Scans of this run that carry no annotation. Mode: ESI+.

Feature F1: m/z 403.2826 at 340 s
	403.284,100
	385.259,16
	401.259,10
	401.219,10
	228.211,9
	293.142,8
	107.086,8
	344.220,7
	368.216,7
	386.293,6
	125.097,6
	251.007,6
	323.121,6
	123.080,6
	201.129,6
	181.120,6
	147.077,6
	289.139,6

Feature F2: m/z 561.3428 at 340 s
	561.347,100
	559.331,48
	267.155,31
	343.192,21
	95.088,18
	156.098,17
	227.124,15
	362.327,14
	309.130,14
	411.196,14
	525.384,14
	527.354,14
	256.203,14
	545.355,14
	253.153,14
	427.232,14
	345.204,13
	446.315,13

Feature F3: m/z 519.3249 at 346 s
	519.332,100
	517.322,88
	517.278,71
	517.385,50
	516.281,36
	217.167,32
	141.090,30
	205.126,27
	184.080,26
	191.109,26
	182.163,25
	433.235,25
	239.166,25
	205.164,23
	207.101,23
	221.160,22
	236.134,22
	267.136,22

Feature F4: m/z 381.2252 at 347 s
	381.226,100
	95.089,13
	127.119,9
	379.207,9
	379.249,9
	137.099,8
	210.124,8
	361.246,8
	363.297,7
	169.099,6
	235.139,6
	209.084,6
	363.249,6
	97.064,5
	209.124,5
	340.148,4
	379.177,4
	221.151,4

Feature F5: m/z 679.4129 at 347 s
	679.418,100
	677.366,16
	491.312,13
	492.323,7
	677.427,7
	477.290,4
	515.322,4
	184.076,4
	677.305,4
	313.229,3
	676.396,3
	317.174,3
	454.214,2
	311.150,2
	473.297,2
	261.187,2
	433.261,2
	511.081,2

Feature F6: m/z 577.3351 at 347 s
	577.335,100
	575.351,49
	575.308,34
	574.406,25
	276.126,19
	167.113,17
	275.124,17
	173.130,15
	377.220,14
	146.094,14
	533.401,14
	233.165,13
	143.109,13
	265.139,12
	361.220,12
	351.175,12
	303.190,12
	542.367,12

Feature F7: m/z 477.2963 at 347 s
	477.292,100
	459.278,45
	475.273,41
	460.306,27
	430.171,23
	296.217,19
	247.201,19
	296.295,18
	351.136,18
	428.172,18
	213.131,17
	475.370,17
	177.090,17
	277.193,16
	147.085,15
	359.170,15
	251.133,15
	263.201,15

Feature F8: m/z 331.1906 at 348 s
	331.186,100
	149.062,12
	273.175,10
	221.117,8
	191.178,8
	312.257,8
	313.174,8
	293.223,7
	315.200,7
	123.115,7
	238.220,7
	235.196,6
	255.229,6
	172.118,6
	271.255,6
	179.998,5
	257.187,5
	301.130,5

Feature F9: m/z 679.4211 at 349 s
	679.418,100
	677.378,21
	491.317,17
	435.270,17
	291.195,15
	677.427,13
	223.137,13
	245.138,13
	676.443,13
	235.085,12
	338.112,12
	175.096,12
	364.221,12
	277.096,11
	337.100,10
	665.375,10
	615.392,10
	411.266,10

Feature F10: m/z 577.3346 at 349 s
	577.336,100
	575.309,23
	575.338,23
	275.123,21
	309.185,19
	575.382,19
	361.198,19
	191.104,17
	574.416,16
	167.063,13
	276.135,13
	307.145,13
	83.049,12
	251.123,11
	259.146,11
	173.162,10
	175.078,10
	365.131,10

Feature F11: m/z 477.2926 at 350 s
	475.268,100
	235.127,68
	459.274,68
	226.075,63
	419.173,57
	201.087,54
	219.100,50
	178.164,49
	151.146,48
	307.188,46
	303.171,46
	367.157,44
	205.131,44
	211.135,44
	85.022,42
	156.085,42
	299.260,41
	309.203,41

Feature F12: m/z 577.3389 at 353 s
	577.340,100
	575.338,31
	419.244,25
	249.142,22
	575.393,22
	275.139,21
	275.121,18
	361.204,17
	574.353,16
	261.118,15
	574.420,15
	165.058,14
	337.110,13
	194.099,13
	109.106,13
	278.143,12
	273.200,11
	276.131,11

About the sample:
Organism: Homo sapiens
Mass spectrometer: maXis
Preparation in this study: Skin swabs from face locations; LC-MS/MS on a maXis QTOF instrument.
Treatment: Colgate facial cleanser
Time: day 1, 0 hours after first use
Material: facial skin swab
Project: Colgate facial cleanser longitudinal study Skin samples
